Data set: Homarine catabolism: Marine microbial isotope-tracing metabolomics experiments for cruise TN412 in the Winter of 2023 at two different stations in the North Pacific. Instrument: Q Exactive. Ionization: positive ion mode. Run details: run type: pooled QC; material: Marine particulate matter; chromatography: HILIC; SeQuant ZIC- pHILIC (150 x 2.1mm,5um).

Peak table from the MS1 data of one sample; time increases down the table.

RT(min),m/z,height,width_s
8.83,188.093,1.2e5,4
8.83,218.104,1.2e5,3
8.83,96.056,1.2e5,6
8.83,216.124,1.2e5,5
8.83,189.114,1.0e5,3
8.83,135.067,1.0e5,7
8.83,204.124,9.4e4,6
8.83,123.056,9.2e4,9
8.83,138.077,9.1e4,3
8.83,173.082,8.7e4,3
8.83,221.115,7.4e4,3
8.83,204.088,7.0e4,5
8.83,107.061,6.4e4,9
8.83,151.062,5.8e4,5
8.83,120.056,5.2e4,5
8.83,109.040,4.2e4,5
8.83,160.087,4.2e4,6
8.83,146.072,4.1e4,7
8.83,84.064,4.1e4,13
8.83,93.045,3.7e4,15
8.83,102.055,3.4e4,32
8.83,60.058,3.2e4,7
8.84,329.280,3.5e4,28
8.84,245.150,3.5e4,21
8.86,113.110,1.3e5,19
8.86,244.093,7.9e4,16
8.86,223.987,4.9e4,38
8.87,181.122,1.9e5,18
8.87,158.015,6.5e4,11
8.87,257.153,4.7e4,48
8.89,175.108,2.6e5,18
8.89,176.105,8.7e4,13
8.89,185.092,8.2e4,12
8.89,356.191,4.6e4,7
8.90,158.081,1.5e5,19
8.90,180.125,1.4e5,17
8.90,163.075,4.1e4,132
8.90,230.248,3.5e4,67
8.92,170.118,2.1e5,13
8.92,180.118,3.8e4,14
8.93,174.113,5.9e4,18
8.93,176.111,3.8e4,16
8.95,209.084,1.3e5,14
8.95,191.111,5.7e4,116
8.96,123.021,3.8e4,17
8.96,213.123,3.5e4,13
8.98,285.144,2.1e5,16
8.98,143.048,1.2e5,47
8.98,333.082,5.3e4,38
8.98,163.110,4.1e4,12
8.98,201.196,3.8e4,32
8.98,222.113,3.4e4,24
8.98,179.121,3.4e4,14
8.99,255.120,5.4e4,13
8.99,276.093,3.7e4,57
9.01,198.185,4.2e4,103
9.01,228.232,3.5e4,23
9.02,197.115,7.5e4,11
9.02,122.081,3.9e4,8
9.02,102.128,3.8e4,75
9.04,105.074,1.5e5,171
9.04,135.030,9.9e4,11
9.04,190.013,9.5e4,12
9.04,238.988,4.1e4,10
9.06,275.091,2.0e5,99
9.06,97.992,1.6e5,47
9.06,175.036,6.0e4,16
9.06,110.035,4.1e4,9
9.06,207.059,4.0e4,42
9.07,95.050,6.3e4,11
9.07,112.062,3.8e4,19
9.07,140.107,3.3e4,31
9.09,168.069,2.6e5,11
9.09,127.073,1.0e5,44
9.09,237.146,6.4e4,17
9.09,332.047,3.2e4,34
9.10,181.031,3.4e5,50
9.10,146.118,2.2e5,12
9.10,341.104,5.9e4,23
9.10,354.099,4.6e4,48
9.10,236.953,4.0e4,32
9.12,122.006,2.3e5,95
9.12,225.021,8.1e4,38
9.12,197.009,3.5e4,33
9.12,355.369,3.2e4,6
9.13,313.000,6.2e4,31
9.13,187.108,4.1e4,12
9.13,160.023,3.2e4,21
9.15,116.082,1.5e5,5
9.15,145.097,1.2e5,6
9.15,71.061,5.1e4,11
9.15,219.989,4.0e4,27
9.15,67.042,3.4e4,12
9.15,226.053,3.3e4,36
9.16,96.056,6.9e4,5
9.16,93.045,5.1e4,11
9.16,122.031,3.9e4,11
9.16,141.113,3.6e4,38
9.16,148.051,3.4e4,8
9.18,180.102,3.4e5,14
9.18,173.092,1.5e5,14
9.18,94.546,6.7e4,21
9.18,91.051,3.7e4,28
9.19,167.054,6.3e4,13
9.19,60.058,3.6e4,18
9.21,113.109,1.1e5,8
9.21,189.123,4.5e4,14
9.21,241.019,4.1e4,37
9.22,147.047,3.0e5,13
9.22,166.061,1.0e5,12
9.22,230.104,4.8e4,10
9.24,85.077,3.7e5,4
9.24,167.093,3.6e5,5
9.24,194.104,3.5e5,5
9.24,117.066,3.5e5,4
9.24,138.066,3.3e5,5
9.24,175.098,3.2e5,5
9.24,143.082,3.2e5,15
9.24,128.082,3.2e5,4
9.24,208.119,3.2e5,5
9.24,111.056,3.1e5,4
9.24,156.077,3.1e5,5
9.24,165.077,3.1e5,5
9.24,169.108,3.0e5,5
9.24,181.109,3.0e5,5
9.24,141.077,2.9e5,5
9.24,108.056,2.9e5,4
9.24,178.109,2.9e5,4
9.24,220.119,2.9e5,5
9.24,166.098,2.9e5,4
9.24,202.109,2.7e5,5
9.24,176.093,2.7e5,4
9.24,114.066,2.6e5,5
9.24,217.120,2.6e5,5
9.24,165.114,2.4e5,4
9.24,139.098,2.4e5,5
9.24,161.082,2.3e5,5
9.24,100.051,2.3e5,4
9.24,109.076,2.3e5,4
9.24,206.104,2.2e5,5
9.24,148.087,2.2e5,5
9.24,134.071,2.1e5,5
9.24,153.077,2.1e5,4
9.24,113.082,2.1e5,6
9.24,127.087,2.1e5,4
9.24,131.082,2.1e5,5
9.24,191.093,2.0e5,5
9.24,207.124,2.0e5,11
9.24,116.082,2.0e5,5
9.24,232.119,2.0e5,16
9.24,130.098,2.0e5,9
9.24,177.114,2.0e5,5
9.24,145.097,1.9e5,5
9.24,111.092,1.9e5,4
9.24,138.103,1.9e5,5
9.24,197.103,1.9e5,9
9.24,126.103,1.9e5,5
9.24,146.076,1.9e5,5
9.24,150.103,1.8e5,5
9.24,115.087,1.8e5,5
9.24,135.067,1.8e5,5
9.24,146.092,1.8e5,9
9.24,164.082,1.8e5,4
9.24,183.088,1.7e5,5
9.24,205.108,1.7e5,5
9.24,124.051,1.7e5,5
9.24,218.104,1.7e5,5
9.24,89.071,1.7e5,4
9.24,139.087,1.7e5,5
9.24,168.077,1.6e5,5
9.24,188.093,1.6e5,5
9.24,142.061,1.6e5,5
9.24,141.066,1.6e5,5
9.24,103.087,1.6e5,5
9.24,184.108,1.6e5,5
9.24,180.088,1.6e5,5
9.24,195.088,1.5e5,4
9.24,142.097,1.5e5,5
9.24,209.103,1.5e5,5
9.24,178.098,1.5e5,6
9.24,168.113,1.5e5,8
9.24,150.066,1.5e5,8
9.24,152.093,1.5e5,8
9.24,171.088,1.5e5,6
9.24,234.135,1.4e5,6
9.24,123.055,1.4e5,11
9.24,204.124,1.4e5,6
9.24,82.538,1.4e5,65
9.24,216.124,1.4e5,5
9.24,203.104,1.3e5,5
9.24,259.130,1.3e5,6
9.24,219.099,1.3e5,5
9.24,96.056,1.3e5,5
9.24,183.124,1.3e5,9
9.24,211.119,1.3e5,7
9.24,187.098,1.3e5,5
9.24,173.082,1.3e5,5
9.24,192.124,1.3e5,9
9.24,196.119,1.3e5,9
9.24,222.135,1.2e5,6
